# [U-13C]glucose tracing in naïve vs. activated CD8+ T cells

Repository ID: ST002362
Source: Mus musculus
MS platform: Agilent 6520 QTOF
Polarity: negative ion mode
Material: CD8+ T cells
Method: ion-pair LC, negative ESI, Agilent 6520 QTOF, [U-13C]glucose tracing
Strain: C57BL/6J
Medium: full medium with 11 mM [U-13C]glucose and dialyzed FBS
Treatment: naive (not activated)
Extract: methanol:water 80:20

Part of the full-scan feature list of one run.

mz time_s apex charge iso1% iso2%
296.987 38 4.0e3 - - -
325.189 51 3.7e3 1 31 -
248.968 71 8.5e3 - - -
226.988 78 4.8e3 - - -
433.147 80 5.1e3 1 31 -
149.995 86 1.5e4 1 8 -
388.162 88 3.5e4 1 25 6
149.995 92 1.3e4 1 10 -
132.867 93 7.0e3 - - -
134.866 93 6.6e3 - - -
296.986 98 1.7e4 1 7 -
182.990 98 7.3e3 1 7 -
121.029 98 5.3e3 - - -
129.055 100 2.9e4 1 8 -
241.013 100 4.9e3 - - -
223.023 100 4.4e3 - - -
179.072 100 1.0e4 1 12 -
291.010 100 5.0e3 - - -
276.999 100 5.0e3 - - -
226.994 100 7.7e3 1 5 -
248.968 103 4.4e3 - - -
137.024 104 1.8e4 1 8 -
176.999 104 1.0e4 - - -
144.993 104 6.9e3 - - -
226.997 104 6.2e3 - - -
209.006 104 5.1e3 - - -
225.015 104 4.3e3 - - -
185.082 105 5.2e3 - - -
197.809 107 5.7e3 - - -
195.812 107 4.7e3 - - -
209.044 108 3.9e3 1 13 -
226.993 108 5.2e3 - - -
131.071 110 3.8e3 - - -
143.035 110 5.9e3 - - -
165.019 110 1.6e4 1 9 -
100.933 110 5.1e3 - - -
149.995 111 1.5e5 1 6 -
192.050 111 5.3e4 1 12 -
333.096 111 4.2e4 1 19 -
289.104 111 2.3e4 1 20 -
106.004 111 5.7e3 1 8 -
180.980 111 5.3e3 - - -
236.988 111 3.9e3 - - -
103.039 111 7.2e3 - - -
357.006 111 7.1e3 1 14 -
375.001 111 5.0e3 1 19 -
407.007 111 4.7e3 - - -
343.000 111 4.6e3 - - -
439.011 111 4.4e3 - - -
435.010 111 4.2e3 - - -
473.012 111 4.1e3 - - -
455.015 111 3.8e3 - - -
311.002 111 3.7e3 - - -
471.014 111 3.7e3 - - -
429.009 111 3.6e3 1 24 -
248.976 111 5.4e4 - - -
351.006 111 7.7e3 - - -
218.991 111 7.2e3 - - -
391.008 111 6.6e3 - - -
369.004 111 6.4e3 - - -
377.004 111 6.3e3 - - -
401.008 111 6.0e3 1 14 73
274.999 111 5.9e3 - - -
409.005 111 5.6e3 - - -
419.007 111 5.6e3 - - -
423.010 111 5.5e3 1 17 72
337.000 111 5.4e3 - - -
373.005 111 5.3e3 - - -
371.010 111 5.2e3 - - -
441.011 111 5.2e3 - - -
387.005 111 5.2e3 1 15 101
421.013 111 5.0e3 - - -
383.009 111 4.9e3 - - -
433.013 111 4.9e3 - - -
451.010 111 4.8e3 - - -
355.006 111 4.7e3 - - -
313.002 111 4.7e3 - - -
321.006 111 4.5e3 - - -
405.010 111 4.5e3 - - -
297.003 111 4.4e3 - - -
449.012 111 4.4e3 - - -
417.007 111 4.4e3 - - -
385.003 111 4.3e3 - - -
445.015 111 4.3e3 1 17 -
469.013 111 4.3e3 - - -
395.005 111 4.2e3 - - -
437.009 111 4.2e3 - - -
379.009 111 4.1e3 - - -
501.015 111 4.1e3 - - -
299.012 111 4.0e3 - - -
483.015 111 3.9e3 - - -
289.007 111 3.9e3 - - -
459.017 111 3.9e3 - - -
365.007 111 3.8e3 - - -
467.012 111 3.7e3 - - -
505.018 111 3.7e3 - - -
499.014 111 3.7e3 - - -
453.012 111 3.7e3 - - -
487.015 111 3.7e3 - - -
465.016 111 3.6e3 - - -
309.002 111 1.1e4 - - -
326.998 111 9.9e3 - - -
359.003 111 8.3e3 1 10 -
481.001 111 7.5e3 - - -
341.006 111 7.1e3 - - -
323.001 111 6.2e3 - - -
304.996 111 6.1e3 - - -
262.996 111 5.7e3 - - -
344.998 111 5.6e3 - - -
230.994 111 5.4e3 - - -
399.011 111 5.2e3 1 17 -
303.000 111 5.2e3 - - -
335.003 111 5.1e3 - - -
381.006 111 5.0e3 - - -
257.003 111 4.8e3 - - -
287.002 111 4.8e3 - - -
331.001 111 4.7e3 - - -
353.002 111 4.7e3 - - -
280.999 111 4.7e3 - - -
285.003 111 4.6e3 - - -
495.019 111 4.6e3 1 17 76
417.011 111 4.5e3 - - -
545.019 111 4.4e3 - - -
513.023 111 4.3e3 1 19 73
385.007 111 4.3e3 - - -
329.003 111 4.3e3 - - -
563.021 111 3.7e3 - - -
307.199 112 5.5e4 1 16 -
409.282 112 3.6e4 1 29 -
244.989 112 2.3e4 - - -
117.019 112 2.3e4 - - -
351.226 112 2.3e4 - - -
423.295 112 2.0e4 1 31 -
459.301 112 1.8e4 1 32 11
321.215 112 1.7e4 1 17 -
276.997 112 1.6e4 - - -
489.286 112 1.5e4 1 31 -
307.116 112 1.1e4 1 19 -
479.361 112 9.8e3 1 35 -
451.329 112 9.7e3 1 37 -
294.993 112 8.9e3 - - -
259.003 112 7.9e3 - - -
493.375 112 5.9e3 - - -
225.001 112 5.0e3 - - -
403.237 112 5.0e3 - - -
389.220 112 4.6e3 - - -
273.000 112 4.4e3 - - -
473.292 112 1.6e5 1 29 5
265.151 112 1.3e5 1 13 6
293.183 112 1.1e5 1 14 6
395.265 112 5.0e4 1 24 -
381.249 112 4.2e4 1 24 9
337.209 112 3.0e4 - - -
309.180 112 2.8e4 1 17 -
279.167 112 1.9e4 1 17 -
226.996 112 1.9e4 1 6 -
367.233 112 1.4e4 1 25 -
425.272 112 9.9e3 - - -
439.284 112 7.6e3 1 24 -
411.267 112 6.9e3 1 28 -
407.266 112 4.0e3 - - -
393.253 112 3.8e3 - - -
143.034 112 3.7e3 - - -
339.206 112 3.1e5 1 21 7
194.990 112 3.0e4 - - -
353.215 112 2.5e4 1 19 24
130.993 112 2.0e4 - - -
168.990 112 8.5e3 - - -
333.154 112 6.4e3 - - -
325.190 112 4.1e5 1 22 6
187.009 112 1.5e4 - - -
270.028 112 5.0e3 - - -
311.173 113 3.5e5 1 19 6
162.983 113 1.7e4 - - -
118.992 113 1.5e4 - - -
176.999 113 1.1e4 - - -
297.157 113 9.9e4 1 17 7
134.963 113 9.4e3 - - -
283.115 113 2.3e4 1 15 -
129.019 113 1.8e4 - - -
303.203 113 7.2e3 1 19 -
103.003 113 4.5e3 - - -
144.992 113 3.6e4 - - -
275.172 113 1.8e4 1 17 7
236.099 114 4.8e3 - - -
112.986 116 1.1e6 1 2 1
68.995 116 2.5e5 1 1 -
226.981 116 2.6e4 - - -
216.985 119 4.9e3 1 10 -
115.002 119 1.7e4 - - -
71.013 119 3.8e3 - - -
100.960 120 2.2e4 - - -
304.080 120 1.8e4 1 22 6
103.039 120 3.8e3 - - -
139.007 121 1.5e4 1 6 7
267.093 121 5.8e3 - - -
187.046 122 3.6e3 - - -
269.134 122 5.7e3 1 19 -
207.013 124 5.7e3 - - -
371.063 124 5.0e3 - - -
